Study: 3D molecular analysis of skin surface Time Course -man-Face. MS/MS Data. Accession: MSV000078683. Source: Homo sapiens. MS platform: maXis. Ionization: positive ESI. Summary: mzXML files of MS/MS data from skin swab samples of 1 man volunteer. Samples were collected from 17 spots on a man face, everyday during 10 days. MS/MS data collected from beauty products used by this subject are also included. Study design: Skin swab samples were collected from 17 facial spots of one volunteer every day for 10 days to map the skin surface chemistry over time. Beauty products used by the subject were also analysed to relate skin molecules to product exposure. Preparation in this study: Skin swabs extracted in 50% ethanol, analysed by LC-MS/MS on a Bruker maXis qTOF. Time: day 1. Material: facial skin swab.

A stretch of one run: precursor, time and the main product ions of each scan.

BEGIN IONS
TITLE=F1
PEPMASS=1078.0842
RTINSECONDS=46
157.0804 999
158.0819 390
159.0668 207
250.7438 35
342.1263 225
477.9242 230
481.9399 219
576.8795 230
704.2430 30
808.7804 154
851.6603 83
861.2416 349
921.9808 160
922.0292 118
924.5812 201
926.5794 165
931.2198 242
944.0055 201
944.9658 148
961.9642 165
985.7891 148
1038.9205 148
1041.9635 124
1051.8741 112
END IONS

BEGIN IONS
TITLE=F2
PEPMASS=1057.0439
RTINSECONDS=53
133.1144 283
135.0503 375
156.9501 383
565.5579 491
592.9940 308
658.8881 42
677.9675 308
694.7358 133
747.4066 333
803.4677 258
828.9689 108
829.1924 233
830.5512 100
912.8771 358
921.7078 308
922.0091 516
923.0195 233
943.9725 999
944.0655 241
945.0013 583
953.0455 117
977.9363 233
999.2184 133
1054.3530 92
END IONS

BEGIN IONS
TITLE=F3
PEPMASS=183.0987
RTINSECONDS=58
97.9683 666
116.9697 552
125.9414 385
141.9630 281
145.9833 187
159.9766 749
181.0675 999
183.0978 427
END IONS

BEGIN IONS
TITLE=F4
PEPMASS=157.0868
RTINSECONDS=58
95.0890 432
97.9614 451
109.0620 577
110.0724 999
114.0819 461
END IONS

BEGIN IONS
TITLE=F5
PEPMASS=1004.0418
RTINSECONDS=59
158.0793 312
521.2919 194
583.0236 156
586.6624 181
649.6285 194
678.9373 212
683.6074 156
708.9564 200
725.0773 287
735.7166 206
789.9689 137
797.1116 175
797.8253 187
801.7372 281
803.9196 187
806.7775 219
854.3337 206
881.9588 225
915.7542 387
944.0023 999
944.9948 256
945.0569 169
945.9933 187
990.8378 200
998.7032 37
1001.1639 137
END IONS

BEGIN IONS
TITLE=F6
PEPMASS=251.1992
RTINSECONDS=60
103.9541 686
166.0830 686
171.1118 724
176.9826 979
201.0524 372
203.1234 822
209.9017 646
211.9539 920
230.9854 999
234.9467 529
249.1082 901
249.1515 646
END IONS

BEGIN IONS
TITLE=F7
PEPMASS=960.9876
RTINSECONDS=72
368.9841 553
409.8635 607
433.9312 518
613.8695 732
687.7712 535
716.3466 946
732.3301 214
807.8743 839
816.4331 999
844.7098 214
881.0308 518
943.0631 571
948.2532 410
957.9305 196
958.0248 678
958.1892 625
960.9941 660
END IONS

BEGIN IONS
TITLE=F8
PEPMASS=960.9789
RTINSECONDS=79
199.2292 83
381.2610 566
436.7715 599
449.9678 616
541.9870 433
666.7688 383
690.0225 633
700.8396 483
705.9333 166
709.8784 616
872.0388 516
921.0373 383
929.6949 300
939.7592 733
944.6343 266
960.9786 999
END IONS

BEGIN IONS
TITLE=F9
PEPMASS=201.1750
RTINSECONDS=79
106.9913 343
131.9710 999
133.9930 226
135.1220 281
139.0695 328
144.0062 250
155.9767 437
161.9689 265
171.9145 125
177.9795 453
END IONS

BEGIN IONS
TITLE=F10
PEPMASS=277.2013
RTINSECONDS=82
101.0645 791
157.0549 853
165.8957 666
184.0983 999
185.9337 874
197.0817 791
275.1055 562
END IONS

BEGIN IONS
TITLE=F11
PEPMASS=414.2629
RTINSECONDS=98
253.7843 106
277.1193 999
313.1999 701
336.1187 574
354.2357 765
355.1653 786
370.9553 850
374.9064 765
389.2532 446
395.1813 383
END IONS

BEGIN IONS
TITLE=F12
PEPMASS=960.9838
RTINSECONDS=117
225.9302 122
263.1595 999
339.9429 756
467.1772 317
469.4771 902
504.7305 731
536.7964 829
659.1082 414
663.3661 439
797.9096 561
798.8881 756
804.2750 341
841.2602 536
947.4630 366
957.9893 926
958.6085 609
959.0029 219
960.9750 658
END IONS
